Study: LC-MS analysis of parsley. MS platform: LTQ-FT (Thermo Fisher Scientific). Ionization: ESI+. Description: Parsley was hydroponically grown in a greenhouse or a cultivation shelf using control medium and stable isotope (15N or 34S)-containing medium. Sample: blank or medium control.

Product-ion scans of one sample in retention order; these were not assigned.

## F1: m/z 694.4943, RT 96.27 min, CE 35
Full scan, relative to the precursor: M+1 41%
677.5748	5
676.7530	4
664.5329	100
663.4125	78
608.4617	7
607.5142	3

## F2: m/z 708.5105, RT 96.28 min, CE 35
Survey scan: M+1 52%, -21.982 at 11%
691.1169	9
664.5167	67
663.3920	100
608.4417	10
607.3068	14

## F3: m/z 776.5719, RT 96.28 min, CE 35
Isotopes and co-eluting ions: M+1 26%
759.3574	19
758.5620	25
757.5452	6
740.4310	6
734.9620	5
732.1917	7
729.9944	9
727.7293	6
717.5974	4
715.4041	13
712.3147	6
688.8455	6
655.3410	5
591.3989	100
565.6400	4
562.7440	4
547.1752	13
485.4176	6
459.0704	5
397.0170	6
309.1139	12
265.2610	7

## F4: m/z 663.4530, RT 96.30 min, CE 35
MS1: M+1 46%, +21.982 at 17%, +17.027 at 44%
607.3699	100
551.3559	50
495.4224	6

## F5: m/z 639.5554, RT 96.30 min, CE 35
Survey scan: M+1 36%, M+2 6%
622.3434	7
621.5776	81
620.7195	37
611.6706	18
513.2225	5
406.8843	64
406.1965	7
391.2544	8
389.3132	100
388.1746	16
387.2211	36
386.3035	7
383.2827	5
373.3907	4
371.3292	24
369.3630	12
367.2859	6
319.1693	6
311.3593	6
283.2665	5
219.0900	4
205.0420	8

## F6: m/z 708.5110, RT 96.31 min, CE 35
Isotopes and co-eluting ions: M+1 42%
689.6331	3
663.3943	100
607.4990	17

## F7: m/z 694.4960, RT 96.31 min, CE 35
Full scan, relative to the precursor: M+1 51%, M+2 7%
677.4424	7
664.4150	100
663.4530	76
608.3931	5
607.3466	4

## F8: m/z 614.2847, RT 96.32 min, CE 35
597.3969	62
596.3284	62
595.4581	100
583.4993	16
581.1692	11
579.3463	11
578.4281	20
577.3683	14
573.3679	11
569.5993	11
568.4807	23
567.5194	43
564.1946	15
553.6705	25
539.1845	12
533.3433	12
510.9235	21
509.8776	15
509.1510	11
351.2269	26
293.2592	11
265.2966	12

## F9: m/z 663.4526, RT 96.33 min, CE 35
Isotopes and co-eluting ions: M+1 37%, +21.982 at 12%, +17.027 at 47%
607.3564	100
551.3368	54
495.3105	6

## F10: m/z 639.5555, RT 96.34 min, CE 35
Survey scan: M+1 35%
621.5759	97
620.6838	25
611.6443	24
607.6988	4
567.4504	7
467.0076	6
429.8207	4
406.9653	69
405.2289	8
393.3293	5
389.2802	100
388.1535	11
387.1854	42
373.3052	4
371.3081	20
369.4320	12
257.1068	4
253.1731	6
233.1611	4
219.1375	6
205.1361	11
187.1017	5

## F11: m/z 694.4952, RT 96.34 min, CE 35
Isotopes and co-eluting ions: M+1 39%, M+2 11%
677.5984	4
664.4366	100
663.3758	83
608.4225	8
607.3152	6

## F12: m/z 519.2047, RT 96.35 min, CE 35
502.6042	4
501.3241	22
500.4148	8
488.4731	2
487.5491	9
486.7703	2
475.4406	2
473.2761	4
471.3065	2
461.4313	4
459.3193	4
457.2102	4
445.2719	2
431.2590	7
372.2425	13
371.2421	100
288.9696	2
281.2166	5
211.1027	2

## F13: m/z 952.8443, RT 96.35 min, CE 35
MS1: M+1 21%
936.8599	28
935.8350	100
934.3812	2
906.5208	2
701.5182	8
698.7521	5
697.7164	19
683.3374	7
681.6241	3
501.8146	3
449.2550	3
433.1076	2
431.1458	5

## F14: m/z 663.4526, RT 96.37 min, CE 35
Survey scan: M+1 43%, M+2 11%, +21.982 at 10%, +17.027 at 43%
607.3557	100
551.3787	57
495.3468	8

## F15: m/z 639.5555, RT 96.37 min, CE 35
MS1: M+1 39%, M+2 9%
621.4595	96
620.5145	12
611.5162	18
579.3769	6
553.4257	7
513.5474	5
429.9551	7
407.0360	44
406.2935	8
389.3861	100
388.1227	5
387.1672	33
373.3496	5
371.3177	17
369.3385	12
359.1365	4
336.8293	5
331.3175	4
311.2317	5
232.9700	5
218.9780	4
205.0552	9

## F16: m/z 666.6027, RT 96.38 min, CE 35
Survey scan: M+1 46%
649.7300	100
648.9634	54
639.8548	14
636.5001	9
635.3346	10
621.4634	19
611.4647	16
610.5482	12
607.5359	18
555.8937	11
495.5169	9
494.6594	11
493.4207	9
481.4170	12
457.5295	16
438.9230	16
415.2723	12
411.2322	12
378.2809	14
357.2948	11
327.2072	10
252.9767	12

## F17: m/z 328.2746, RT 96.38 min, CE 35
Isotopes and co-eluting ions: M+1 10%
310.2569	100
309.2421	43
300.2274	2
292.3127	3
291.2935	3
282.2850	5
281.2414	2
250.2930	7
249.2091	4
228.0539	4
226.9963	5
214.1155	4
213.1184	4
199.0805	3
169.0830	2
155.0609	3
143.0918	3
130.0529	2
129.0759	6
110.9506	5
97.0563	3
94.9410	2

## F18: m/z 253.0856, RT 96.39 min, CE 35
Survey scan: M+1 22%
253.0876	43
239.2119	6
238.0204	22
235.1779	50
225.0930	23
217.0801	9
212.0803	11
211.0784	7
207.1176	4
197.0112	11
195.1625	10
193.0625	5
183.0965	5
179.1337	4
169.0712	7
152.9756	4
150.9742	100
138.9324	4
128.9134	11
122.8747	5
108.9253	5
103.0295	4

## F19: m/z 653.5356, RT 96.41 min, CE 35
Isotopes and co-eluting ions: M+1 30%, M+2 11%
635.5528	100
617.4412	3
599.5938	6
593.3350	4
443.3016	4
425.4199	2
403.3379	6
400.8550	3
387.3138	4
385.3114	3
383.2833	3

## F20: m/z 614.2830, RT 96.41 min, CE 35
597.4417	39
596.4835	60
595.4666	100
585.7188	11
583.1874	23
572.3588	9
569.8535	9
568.5246	16
567.6122	34
563.8882	10
558.3325	12
557.5540	18
554.6900	17
553.4610	15
463.3881	10
415.1300	9
365.2631	8
337.3704	9
305.3508	9
283.2367	9
253.1642	8
237.1202	9

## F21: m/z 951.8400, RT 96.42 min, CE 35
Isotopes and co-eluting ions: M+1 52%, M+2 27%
935.8549	100
935.0842	12
933.7945	5
783.0247	2
701.3499	9
697.6428	32
529.1205	2
433.3591	4
431.1530	20
344.3244	3
313.1906	3

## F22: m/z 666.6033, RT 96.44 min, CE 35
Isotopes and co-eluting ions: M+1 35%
649.3190	14
648.2919	88
630.8801	17
622.5806	11
621.5707	13
620.2337	9
610.6020	100
609.6159	43
608.7427	9
606.4720	9
602.5291	9
575.3249	8
565.4819	7
554.4837	33
553.4504	18
552.6013	12
525.1630	7
498.5166	8
469.6895	7
414.9091	9
389.1733	7
381.2631	7

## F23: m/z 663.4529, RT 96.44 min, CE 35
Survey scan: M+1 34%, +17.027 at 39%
646.4995	3
608.4738	56
607.3688	100
552.3822	24
551.3467	45
496.3245	3
495.3550	4

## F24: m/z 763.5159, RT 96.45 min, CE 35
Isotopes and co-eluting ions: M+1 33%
747.7551	29
746.8634	29
745.9485	100
745.2827	72
744.6812	21
728.3007	27
727.3558	45
725.4636	19
720.9632	19
705.4470	32
703.5573	34
702.3569	26
699.3171	17
665.8229	21
661.5492	24
649.5154	18
643.7477	18
635.0518	29
589.1279	35
509.4216	76
479.5515	20
243.1212	17

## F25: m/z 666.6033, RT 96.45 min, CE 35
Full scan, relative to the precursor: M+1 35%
650.9948	10
650.2354	10
649.4013	100
623.6691	10
611.2451	17
609.0550	6
606.8335	6
600.8233	10
579.7722	8
555.3543	9
505.2000	5
501.0133	8
495.4346	9
471.5005	5
469.6973	15
457.5247	8
439.3354	10
415.2770	6
403.3201	7
362.9768	7
349.4052	5
271.1856	5

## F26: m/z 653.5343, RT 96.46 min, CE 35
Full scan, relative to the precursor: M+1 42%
635.6094	100
634.8256	14
621.4467	4
617.5204	2
606.9802	2
599.7011	4
543.8875	3
443.3951	6
407.0577	3
403.3528	12
401.4427	6
389.4006	2
387.4681	5
349.3068	3
323.3642	4

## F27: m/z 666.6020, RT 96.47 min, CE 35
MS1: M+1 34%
649.5372	16
648.5681	84
647.6154	11
631.6296	8
621.5162	8
620.2594	10
617.5965	10
610.3580	100
606.5020	12
602.9453	8
595.2124	8
592.6785	7
578.3750	10
554.4140	28
553.7145	10
552.3870	9
498.0604	9
496.7310	9
470.7397	12
406.8048	13
381.3321	8
311.3611	8

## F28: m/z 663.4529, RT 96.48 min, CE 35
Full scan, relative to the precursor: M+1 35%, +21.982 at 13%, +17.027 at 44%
646.6187	2
608.4260	60
607.3668	100
552.3610	27
551.3454	39
496.4545	3
495.3121	5

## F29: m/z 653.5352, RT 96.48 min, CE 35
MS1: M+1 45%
635.7072	100
635.0847	14
611.5279	3
607.5672	4
599.7020	3
593.4681	3
579.5994	2
523.3766	2
443.4348	6
439.3844	4
425.4272	3
403.3745	9
401.2660	5
389.3233	3
387.2517	6
383.4326	2
323.1859	6
265.2639	4

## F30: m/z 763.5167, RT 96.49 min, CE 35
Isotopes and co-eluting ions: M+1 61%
745.6501	100
744.8908	21
727.4151	12
717.8210	12
709.8347	13
703.5749	22
701.8139	13
675.3376	17
664.8853	30
648.0343	19
636.4163	17
607.4270	20
589.5298	12
587.5469	26
545.3058	23
543.2606	12
509.4127	34
499.7312	12
484.8721	12
461.1554	11
399.8767	13
254.1021	14

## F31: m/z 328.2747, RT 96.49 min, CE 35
310.2480	100
309.2429	30
292.2939	5
291.1788	3
282.3141	6
281.3348	3
250.1487	6
249.1461	3
228.1067	6
227.0064	3
214.0689	5
213.2047	5
169.0595	2
156.0166	2
155.1106	5
143.0669	5
130.0802	2
129.0431	5
110.9797	4
96.9491	3

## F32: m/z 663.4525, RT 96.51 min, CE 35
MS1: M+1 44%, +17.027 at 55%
646.8534	2
645.7721	3
608.3563	80
607.3692	100
552.3469	31
551.3186	45
496.2993	4
495.3879	6

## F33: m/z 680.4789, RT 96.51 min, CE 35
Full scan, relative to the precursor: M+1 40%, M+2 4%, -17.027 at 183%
664.1252	15
663.2527	35
662.5239	100
661.7259	80
649.7013	11
644.7504	26
634.7219	13
622.3370	11
619.6313	32
574.5903	15
568.6588	12
567.5723	17
550.0402	31
546.5121	11
524.6080	12
507.3027	23
498.5972	11
429.2684	33
349.3392	15
335.2737	21
334.2128	10
225.2410	11

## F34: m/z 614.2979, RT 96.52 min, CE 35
597.5666	33
596.7552	100
595.4595	83
583.3339	13
577.7442	19
568.5420	42
567.8126	31
565.3233	16
553.7377	15
536.5875	15
523.2164	13
511.5155	14
467.3936	17
439.1712	13
429.4501	19
425.4489	11
415.2482	33
407.4802	12
372.3118	19
367.3122	12
365.1773	14
261.3178	12

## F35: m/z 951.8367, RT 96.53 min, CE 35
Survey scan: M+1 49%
935.7541	100
934.2275	4
933.3965	6
921.3950	2
907.3420	3
906.4662	4
905.6052	3
701.4494	8
697.6913	33
681.7303	2
675.7682	2
447.4932	2
446.3646	3
431.1112	13

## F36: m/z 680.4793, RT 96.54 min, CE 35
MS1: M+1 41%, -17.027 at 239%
663.5237	15
662.3489	100
661.0374	7
656.0901	8
650.0139	7
649.2670	20
644.3732	9
634.6108	11
624.5007	10
620.2095	8
606.5908	12
604.5586	8
589.6630	8
582.4164	9
553.0939	7
525.5766	9
488.5866	10
475.1878	6
447.3996	6
391.3088	10
309.3823	6
291.0949	8

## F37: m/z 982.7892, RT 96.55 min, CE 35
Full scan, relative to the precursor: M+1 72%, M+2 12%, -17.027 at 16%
966.3347	100
965.2358	38
964.5687	95
963.5768	57
945.2946	48
936.2408	73
927.2180	98
922.2988	69
913.7727	41
865.9104	40
864.4725	39
815.4971	42
747.8958	49
737.3506	62
729.9190	49
694.6954	63
671.1091	54
575.5633	37
492.9849	55
478.4847	75
430.4498	73
380.0755	40

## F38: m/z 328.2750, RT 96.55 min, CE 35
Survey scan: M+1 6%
310.2836	100
309.3818	44
300.2751	2
281.2643	3
268.2720	3
250.2471	6
249.1512	8
228.1147	7
227.1662	6
216.1072	3
214.1148	7
212.9807	7
169.1551	3
157.1255	3
155.0704	5
143.9857	3
143.0694	4
131.0040	3
129.9097	3
129.0104	7
110.8601	3
97.1025	4

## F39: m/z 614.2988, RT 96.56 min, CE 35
597.2756	36
596.3798	45
595.4821	100
580.2380	12
578.3306	9
577.5825	7
572.9296	8
570.4136	7
568.6357	13
567.7064	31
565.0894	11
554.7084	9
520.9114	8
479.3542	9
466.6846	12
461.9741	7
427.4853	9
415.3670	27
381.3902	10
363.4406	9
349.2963	8
277.2944	18

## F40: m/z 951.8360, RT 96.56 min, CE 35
935.8315	100
933.6860	4
922.3824	2
915.6132	3
847.3562	2
701.1799	5
699.0588	4
697.6912	37
697.0602	3
683.5328	12
681.3428	4
601.0349	3
515.4314	3
501.3586	3
465.3718	4
431.2561	8

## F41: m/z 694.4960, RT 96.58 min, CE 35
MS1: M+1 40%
663.4178	100
607.4177	7

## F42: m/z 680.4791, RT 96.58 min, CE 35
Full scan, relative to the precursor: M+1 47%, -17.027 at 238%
665.6027	6
664.6567	11
663.6119	11
662.6105	100
661.5519	61
645.9791	6
634.5292	24
620.4727	21
619.6324	17
606.8055	6
595.6121	7
592.3103	15
588.4261	7
519.2520	7
480.8521	5
470.4877	6
450.7189	8
429.4674	15
422.2650	5
332.2175	6
254.2613	6
233.1528	5

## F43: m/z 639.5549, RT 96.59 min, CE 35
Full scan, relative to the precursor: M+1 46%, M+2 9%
622.5422	48
621.5322	60
612.6493	7
611.6684	19
604.6639	4
595.3516	5
594.6719	7
429.9653	6
408.0400	11
406.8060	55
404.8618	5
390.2758	27
389.3371	100
388.4184	16
387.2139	37
372.4290	5
371.2926	22
369.2855	12
319.3128	5
283.3212	5
205.0239	7
201.1194	4

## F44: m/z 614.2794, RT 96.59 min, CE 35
597.4271	54
596.6470	95
595.5650	100
586.3674	16
583.1547	19
578.8430	19
568.8990	26
568.0577	32
567.2901	26
565.5534	16
564.2778	25
558.4456	16
557.4203	21
550.5351	16
526.3134	18
525.4578	22
521.5422	17
509.5809	30
484.4784	18
415.3323	50
393.3244	18
277.2783	20

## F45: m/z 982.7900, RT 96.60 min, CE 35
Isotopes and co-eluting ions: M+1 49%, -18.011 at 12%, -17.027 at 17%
965.1716	96
964.2268	100
949.6300	18
947.9434	17
928.1954	14
923.8149	23
922.8496	21
912.8226	26
909.2572	14
896.7365	28
883.5952	18
839.4928	15
824.8019	25
781.3423	18
727.7223	15
720.3919	18
696.4443	19
670.5604	21
551.2153	13
531.7708	20
501.4200	32
433.4346	14

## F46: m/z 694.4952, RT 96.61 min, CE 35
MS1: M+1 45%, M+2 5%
676.6271	3
663.3929	100
607.3457	9

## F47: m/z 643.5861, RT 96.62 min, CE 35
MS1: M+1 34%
626.6850	42
625.7421	79
624.9180	100
614.7325	27
601.9800	44
599.6248	32
598.0944	35
596.9629	45
592.1836	19
581.3339	31
569.3890	23
530.5237	26
509.6916	39
506.2276	20
447.3316	18
445.8406	25
408.8273	27
392.4079	25
390.1956	19
389.1658	35
371.8862	44
370.8900	41

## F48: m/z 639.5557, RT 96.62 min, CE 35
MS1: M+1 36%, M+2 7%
622.5453	35
621.5734	66
612.7203	10
611.6356	23
594.6091	5
408.0870	14
406.9241	53
406.1736	10
390.3062	30
389.3817	100
388.4482	15
387.3382	41
386.6635	5
371.3034	16
370.3979	6
369.3126	7
345.2594	7
249.2262	7
219.1210	7
204.9770	12
191.0201	6
187.1095	5

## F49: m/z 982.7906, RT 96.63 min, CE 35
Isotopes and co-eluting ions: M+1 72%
982.7964	61
966.0360	85
965.1509	99
964.3693	100
963.2505	19
950.1500	36
940.3396	34
938.2349	57
937.1150	24
936.4871	98
934.7688	35
927.9480	23
926.8224	27
925.3322	39
854.9717	44
845.4940	18
776.0236	25
727.0995	62
661.1504	20
603.1067	49
598.6461	37
584.8008	25

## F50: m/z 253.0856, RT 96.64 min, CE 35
238.1541	17
236.2728	4
235.0668	53
225.2024	11
217.0918	9
211.8763	6
211.1321	11
207.0293	4
197.1505	5
194.9588	14
193.2240	6
183.0732	5
177.1251	5
164.9749	4
153.0253	6
151.9187	6
150.9571	100
147.0188	4
141.0163	4
128.9098	9
123.0523	9
96.8827	6

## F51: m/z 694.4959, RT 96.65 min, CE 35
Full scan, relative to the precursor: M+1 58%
676.2097	2
663.3574	100
607.3832	7

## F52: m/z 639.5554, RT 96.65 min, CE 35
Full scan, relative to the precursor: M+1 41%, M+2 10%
622.5689	60
621.5022	59
612.5237	8
611.6334	20
429.8676	6
407.8032	17
406.9984	42
406.3501	23
404.6815	9
390.4485	21
389.3424	100
388.3348	14
387.1874	38
371.2986	18
370.2368	5
369.2891	17
331.3884	5
317.1512	7
283.2935	9
249.2575	7
205.0763	12
186.9866	5

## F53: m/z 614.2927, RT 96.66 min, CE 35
597.4177	34
596.5844	60
595.6439	100
582.6271	11
581.5370	18
567.6672	43
558.5211	11
554.4050	11
553.4796	15
552.5508	11
551.2992	24
539.2972	29
513.3592	12
459.3248	11
453.3389	10
415.3552	68
409.2948	11
351.3381	19
317.2474	15
311.2523	13
308.9792	21
282.7373	12

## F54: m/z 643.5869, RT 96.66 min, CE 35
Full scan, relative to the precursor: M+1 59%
626.4429	34
625.5768	100
624.6496	38
613.2744	11
607.3830	22
602.7007	11
599.4831	13
598.3768	10
597.3625	33
585.4487	17
583.7194	19
581.6100	10
439.3625	20
423.3455	10
410.0522	11
392.2703	17
391.3038	26
390.3012	19
389.3140	20
370.9279	14
362.6819	11
355.1748	10

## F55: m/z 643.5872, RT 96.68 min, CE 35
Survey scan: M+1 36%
627.8240	10
626.3024	34
625.4706	100
624.4643	26
615.9621	10
607.4100	19
597.6803	11
585.7606	20
583.6358	9
565.6852	8
555.9532	11
553.0302	11
544.7593	7
455.3436	10
409.7985	13
392.2385	14
391.3518	8
390.2651	11
389.2617	8
339.3802	11
281.7034	7
237.2887	7

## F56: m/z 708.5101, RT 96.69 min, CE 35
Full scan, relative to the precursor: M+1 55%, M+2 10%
690.6171	3
689.5425	3
663.4341	100
607.4054	15

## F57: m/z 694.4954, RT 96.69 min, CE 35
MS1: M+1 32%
677.6992	4
664.4432	100
663.4509	85
608.6055	4
607.5777	5

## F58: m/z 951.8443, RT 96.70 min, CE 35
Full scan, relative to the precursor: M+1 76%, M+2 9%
936.9301	48
935.6976	100
934.4565	10
908.7917	2
722.3951	5
701.5423	11
700.5477	3
698.7264	11
697.6861	32
697.0340	7
684.6942	2
683.5165	12
472.0469	2
449.1807	6
432.1885	3
431.2574	15

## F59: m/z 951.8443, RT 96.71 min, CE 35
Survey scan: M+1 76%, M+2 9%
937.9177	36
936.8882	100
936.1072	9
935.2171	12
909.5380	3
895.1445	3
862.1589	2
839.9488	2
832.4465	6
756.6400	3
741.7125	2
702.9690	4
702.0415	7
699.6577	12
698.7090	22
697.7715	11
684.2938	5
683.3467	4
433.3690	4
432.4553	7

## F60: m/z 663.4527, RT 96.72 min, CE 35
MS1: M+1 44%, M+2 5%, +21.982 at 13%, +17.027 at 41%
607.3307	100
551.3109	51
495.3169	6
